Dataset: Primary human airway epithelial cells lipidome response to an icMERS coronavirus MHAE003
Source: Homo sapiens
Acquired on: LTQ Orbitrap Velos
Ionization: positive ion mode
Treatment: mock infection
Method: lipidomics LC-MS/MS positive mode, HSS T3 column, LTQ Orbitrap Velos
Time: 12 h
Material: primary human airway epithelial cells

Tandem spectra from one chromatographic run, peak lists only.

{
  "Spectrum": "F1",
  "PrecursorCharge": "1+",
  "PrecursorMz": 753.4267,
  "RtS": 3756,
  "moz": [628.819, 709.698, 629.780, 735.919, 710.806, 696.888, 697.861, 391.457, 735.007, 695.936, 708.925, 473.479, 384.680, 606.894, 717.893, 692.769, 414.419, 622.930, 711.868, 736.729, 655.924, 511.441, 625.842, 678.935, 641.833, 386.418, 637.027, 693.751, 640.808, 677.775, 611.897, 413.504, 584.703, 457.546, 479.549, 555.734],
  "abundance": [100, 70, 67, 53, 46, 40, 36, 30, 27, 10, 10, 10, 9, 8, 7, 6, 6, 5, 5, 5, 5, 5, 5, 5, 5, 4, 4, 4, 4, 3, 3, 3, 3, 3, 3, 3]
}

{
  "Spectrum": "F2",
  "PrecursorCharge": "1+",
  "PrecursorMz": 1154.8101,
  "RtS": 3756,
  "moz": [1136.917, 568.694, 1137.522, 542.568, 1053.094, 1135.849, 552.424, 572.887, 915.016, 567.661, 723.655, 888.706, 825.228, 1058.611, 760.853, 979.245, 550.449, 1090.174, 1095.745, 987.198, 742.037, 1017.493, 822.508, 1022.581, 965.316, 779.410, 471.252, 1122.866, 744.061, 292.768, 963.143, 975.080, 1145.310, 494.338, 1124.076, 816.988],
  "abundance": [100, 86, 65, 57, 35, 33, 31, 26, 25, 24, 24, 21, 20, 19, 19, 18, 18, 18, 18, 18, 16, 16, 16, 16, 16, 16, 15, 15, 14, 14, 14, 13, 13, 12, 12, 12]
}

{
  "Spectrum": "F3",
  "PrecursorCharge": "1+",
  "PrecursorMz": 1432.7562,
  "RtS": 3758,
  "moz": [1415.533, 1231.220, 1429.734, 1069.495, 1230.293, 1068.392, 792.901, 1417.255, 818.094, 1271.506, 1067.223, 872.005, 753.692, 1159.548, 898.198, 461.763, 1368.107, 952.137, 1229.163, 909.049, 695.826, 792.052, 1095.142, 1087.367, 1414.796, 1305.577, 963.702, 1102.639, 1094.165, 1288.207, 909.865, 822.708, 803.014, 1330.795, 1277.681, 828.846],
  "abundance": [100, 66, 66, 58, 55, 54, 53, 47, 46, 43, 42, 42, 39, 37, 36, 35, 34, 33, 33, 33, 31, 31, 29, 29, 28, 28, 28, 28, 28, 25, 25, 25, 24, 22, 21, 21]
}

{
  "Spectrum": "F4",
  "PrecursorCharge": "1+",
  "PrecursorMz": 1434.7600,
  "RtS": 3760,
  "moz": [830.111, 1154.427, 1389.338, 1282.213, 1258.440, 1364.897, 1004.860, 1230.433, 1420.977, 1310.557, 1172.951, 604.160, 894.542, 856.263, 1273.044, 805.338, 1037.754, 1291.615, 1402.555, 383.781, 523.929, 1287.962, 533.868, 850.545, 1278.874, 1427.882, 825.594, 1298.448, 1391.724, 1152.360, 1001.029, 863.297, 301.820, 906.259, 959.597, 1405.311],
  "abundance": [100, 80, 59, 55, 55, 54, 54, 42, 40, 38, 33, 32, 32, 32, 31, 31, 30, 29, 28, 28, 27, 26, 26, 24, 24, 24, 23, 22, 22, 22, 22, 21, 20, 20, 19, 19]
}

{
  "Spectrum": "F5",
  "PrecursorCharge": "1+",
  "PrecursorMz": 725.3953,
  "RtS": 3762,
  "moz": [351.436, 708.521, 340.125, 707.780, 352.037, 706.029, 706.793],
  "abundance": [100, 57, 23, 20, 4, 3, 3]
}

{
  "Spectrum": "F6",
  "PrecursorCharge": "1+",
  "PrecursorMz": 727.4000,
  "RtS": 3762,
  "moz": [710.587, 709.784, 708.974, 342.165, 340.102, 334.396, 341.194, 582.441, 181.182, 349.805, 453.726, 711.713, 332.259, 326.104, 365.352, 507.280, 137.132, 670.906, 454.483, 668.861],
  "abundance": [100, 78, 30, 26, 21, 21, 14, 4, 4, 4, 4, 3, 3, 3, 3, 3, 3, 3, 2, 2]
}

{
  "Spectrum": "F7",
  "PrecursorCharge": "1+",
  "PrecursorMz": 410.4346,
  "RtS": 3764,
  "moz": [368.662, 350.724, 355.337, 124.927, 307.676, 367.707, 338.700, 374.738, 268.306, 308.377, 250.882, 280.769, 217.215, 101.110, 373.662, 365.260, 182.214, 356.041],
  "abundance": [100, 63, 62, 57, 47, 46, 46, 44, 44, 38, 37, 36, 33, 33, 33, 27, 27, 25]
}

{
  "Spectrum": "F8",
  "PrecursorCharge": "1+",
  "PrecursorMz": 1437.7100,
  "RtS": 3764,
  "moz": [856.041, 708.926, 1307.349, 1401.533, 1391.659, 844.006, 741.273, 809.730, 814.020, 1420.548, 1001.038, 1341.200, 630.278, 1364.267, 761.686, 843.027, 1419.828, 647.030, 528.715, 737.765, 845.101, 396.388, 641.919, 1098.977, 477.521, 815.883, 978.791, 629.534, 353.009, 1406.388, 358.887, 1216.523, 752.588, 848.444, 1327.310, 1100.199],
  "abundance": [100, 87, 85, 83, 72, 65, 60, 57, 55, 49, 49, 48, 46, 39, 38, 38, 38, 37, 36, 35, 34, 33, 32, 31, 28, 28, 27, 26, 25, 24, 24, 23, 23, 22, 21, 21]
}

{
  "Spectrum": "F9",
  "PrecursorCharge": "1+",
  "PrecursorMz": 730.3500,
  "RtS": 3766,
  "moz": [339.289, 184.073, 367.320, 392.293, 730.350, 340.292, 294.316, 109.101, 364.261, 95.086, 97.101, 135.117, 121.101, 111.117, 341.296],
  "abundance": [100, 28, 26, 12, 12, 7, 5, 3, 3, 3, 3, 3, 2, 2, 2]
}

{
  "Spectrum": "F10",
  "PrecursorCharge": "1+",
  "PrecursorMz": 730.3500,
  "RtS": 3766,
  "moz": [392.470, 712.813, 364.400, 339.420, 390.427, 711.962, 612.816, 365.450, 589.748, 184.184],
  "abundance": [100, 24, 23, 20, 14, 12, 3, 3, 3, 2]
}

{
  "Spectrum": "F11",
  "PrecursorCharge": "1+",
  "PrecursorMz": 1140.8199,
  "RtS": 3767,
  "moz": [1123.342, 1081.194, 564.323, 1111.160, 566.712, 992.116, 802.855, 417.456, 751.896, 554.855, 1008.996, 1083.308, 1095.353, 851.926, 1029.742, 979.351, 538.651, 1065.081, 804.724, 1133.245, 631.642, 1109.333, 654.161, 731.561, 353.336, 634.852, 580.499, 865.148, 381.319, 1039.166, 593.796, 458.238, 572.830, 1124.744, 555.673, 844.240],
  "abundance": [100, 63, 51, 49, 38, 37, 34, 30, 29, 26, 25, 23, 22, 22, 22, 22, 21, 20, 19, 18, 17, 17, 17, 16, 15, 14, 14, 14, 13, 13, 13, 13, 13, 13, 12, 12]
}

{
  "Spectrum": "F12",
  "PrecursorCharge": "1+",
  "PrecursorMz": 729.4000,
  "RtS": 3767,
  "moz": [390.388, 391.398, 711.772, 710.887, 364.404, 353.427, 712.600, 340.390, 392.355, 342.160, 343.129, 612.886, 669.881, 597.968, 685.566, 672.836],
  "abundance": [100, 41, 40, 29, 21, 16, 15, 12, 8, 5, 4, 4, 4, 4, 2, 2]
}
